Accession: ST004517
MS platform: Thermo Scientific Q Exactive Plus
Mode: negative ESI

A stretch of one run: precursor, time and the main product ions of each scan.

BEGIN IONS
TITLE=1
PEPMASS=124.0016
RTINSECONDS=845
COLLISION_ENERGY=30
72.9952 87
94.9635 100
115.7623 88
END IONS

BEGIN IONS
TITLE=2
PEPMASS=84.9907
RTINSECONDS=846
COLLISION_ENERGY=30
61.6797 71
63.4922 83
66.6335 100
71.8194 87
END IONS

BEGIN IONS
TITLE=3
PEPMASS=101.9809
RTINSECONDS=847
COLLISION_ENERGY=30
65.7814 17
97.4392 100
END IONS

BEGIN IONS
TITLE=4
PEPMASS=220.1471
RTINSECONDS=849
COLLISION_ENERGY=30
52.9470 1
84.9906 7
112.9854 1
205.1237 7
220.1470 100
END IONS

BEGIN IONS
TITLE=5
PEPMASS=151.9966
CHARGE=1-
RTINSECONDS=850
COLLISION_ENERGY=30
70.2697 41
84.9906 100
136.4408 31
END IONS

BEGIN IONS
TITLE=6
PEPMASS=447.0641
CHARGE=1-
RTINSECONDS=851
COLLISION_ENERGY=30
208.9761 14
224.9844 2
225.0076 100
226.0088 6
243.0182 19
END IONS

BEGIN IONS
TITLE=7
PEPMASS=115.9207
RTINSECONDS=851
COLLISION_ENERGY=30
58.4982 39
69.5208 100
81.8251 40
97.4400 60
101.6572 36
END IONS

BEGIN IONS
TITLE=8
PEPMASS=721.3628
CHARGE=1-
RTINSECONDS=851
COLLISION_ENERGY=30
68.9956 2
112.9855 100
113.9891 1
283.2648 2
341.1106 1
409.0977 1
607.3693 2
675.3549 4
END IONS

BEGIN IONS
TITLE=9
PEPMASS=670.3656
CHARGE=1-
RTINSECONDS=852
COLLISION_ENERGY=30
61.9883 100
END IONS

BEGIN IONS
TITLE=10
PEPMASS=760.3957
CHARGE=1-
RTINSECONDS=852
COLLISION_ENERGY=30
84.0093 5
84.9907 100
108.0068 5
128.9804 3
151.9964 40
226.7701 2
236.9718 2
259.7798 2
420.6941 2
704.2280 2
END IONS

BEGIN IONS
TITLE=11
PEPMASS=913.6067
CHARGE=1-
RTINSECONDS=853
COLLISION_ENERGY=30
121.0295 88
222.9703 6
305.1759 100
306.1801 12
313.7666 4
341.1102 7
366.9019 4
464.9220 4
607.3737 21
772.2329 6
END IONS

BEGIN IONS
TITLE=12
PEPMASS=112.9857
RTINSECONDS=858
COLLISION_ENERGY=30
60.3255 97
82.0843 100
END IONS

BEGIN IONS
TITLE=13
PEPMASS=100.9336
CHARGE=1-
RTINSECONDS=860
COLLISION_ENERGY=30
57.5969 91
69.5296 100
72.6312 100
74.6198 99
END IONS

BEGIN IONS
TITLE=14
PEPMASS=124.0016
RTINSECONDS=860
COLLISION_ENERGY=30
53.0650 89
54.0390 88
67.8868 87
75.0072 87
75.0426 81
86.0861 88
95.0280 100
96.0613 85
98.0613 83
99.9058 85
END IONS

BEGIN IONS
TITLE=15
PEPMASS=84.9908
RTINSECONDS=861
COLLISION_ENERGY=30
54.9274 90
63.1963 99
66.7682 95
71.1391 100
END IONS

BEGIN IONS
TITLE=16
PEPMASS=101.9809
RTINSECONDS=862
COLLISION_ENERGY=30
51.3479 93
53.7657 100
58.2204 94
73.6804 96
90.9575 88
END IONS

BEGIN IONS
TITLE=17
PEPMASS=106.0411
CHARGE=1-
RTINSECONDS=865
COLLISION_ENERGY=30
58.2199 87
91.0099 100
92.9378 78
102.7894 83
END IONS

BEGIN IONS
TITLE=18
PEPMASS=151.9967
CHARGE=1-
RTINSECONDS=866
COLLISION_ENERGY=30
50.5406 61
53.3296 51
56.7838 54
60.0259 57
70.2698 79
84.9907 100
97.4386 78
124.4988 53
133.4650 52
150.4938 81
END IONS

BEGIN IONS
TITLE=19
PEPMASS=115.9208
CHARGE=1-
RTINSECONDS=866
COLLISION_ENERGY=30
68.7417 100
87.1131 23
97.4419 38
99.2933 26
108.4444 26
114.0511 28
END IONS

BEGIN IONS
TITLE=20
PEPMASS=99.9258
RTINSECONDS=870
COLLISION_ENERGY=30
68.4320 2
68.4359 2
97.4367 1
97.4426 1
99.9258 100
END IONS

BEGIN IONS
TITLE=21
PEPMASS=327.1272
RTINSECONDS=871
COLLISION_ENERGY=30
59.0140 15
99.9257 41
100.9330 4
115.9207 24
116.9284 86
229.1966 9
283.2431 50
283.2727 4
315.1265 6
327.1270 100
END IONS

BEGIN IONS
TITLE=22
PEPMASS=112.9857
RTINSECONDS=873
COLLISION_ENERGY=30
57.0728 90
59.9889 91
60.0688 94
70.8763 86
76.9915 92
86.0677 100
93.8708 92
93.8890 96
102.0674 83
107.0219 94
END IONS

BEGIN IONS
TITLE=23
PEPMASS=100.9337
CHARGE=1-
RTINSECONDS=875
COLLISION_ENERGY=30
64.7671 100
END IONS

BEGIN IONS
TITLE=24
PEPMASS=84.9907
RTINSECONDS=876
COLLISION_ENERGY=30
70.4569 100
END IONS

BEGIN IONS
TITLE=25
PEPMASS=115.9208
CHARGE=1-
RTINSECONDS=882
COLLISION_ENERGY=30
56.6509 84
57.0626 100
78.8681 90
98.9122 91
END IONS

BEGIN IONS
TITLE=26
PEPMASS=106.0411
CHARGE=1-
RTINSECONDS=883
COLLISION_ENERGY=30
53.5131 75
70.6221 100
75.2050 85
100.6531 95
END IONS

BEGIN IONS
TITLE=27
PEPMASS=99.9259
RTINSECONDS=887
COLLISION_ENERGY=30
72.9931 1
99.9257 100
END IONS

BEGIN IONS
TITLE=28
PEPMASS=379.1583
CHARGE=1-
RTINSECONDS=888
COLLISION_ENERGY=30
69.0513 3
84.9387 2
99.9258 67
100.9335 6
115.9207 31
116.9286 86
117.9285 2
335.1680 2
375.1264 3
379.1585 100
END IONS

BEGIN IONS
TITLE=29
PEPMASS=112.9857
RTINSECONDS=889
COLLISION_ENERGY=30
59.0139 100
69.2266 73
78.4524 79
84.9597 78
90.2336 85
91.9030 73
END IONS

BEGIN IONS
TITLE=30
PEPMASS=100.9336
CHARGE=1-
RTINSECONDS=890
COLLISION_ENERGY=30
57.6695 100
58.5441 96
59.0992 83
79.3249 83
80.5342 84
87.0973 93
95.6490 100
END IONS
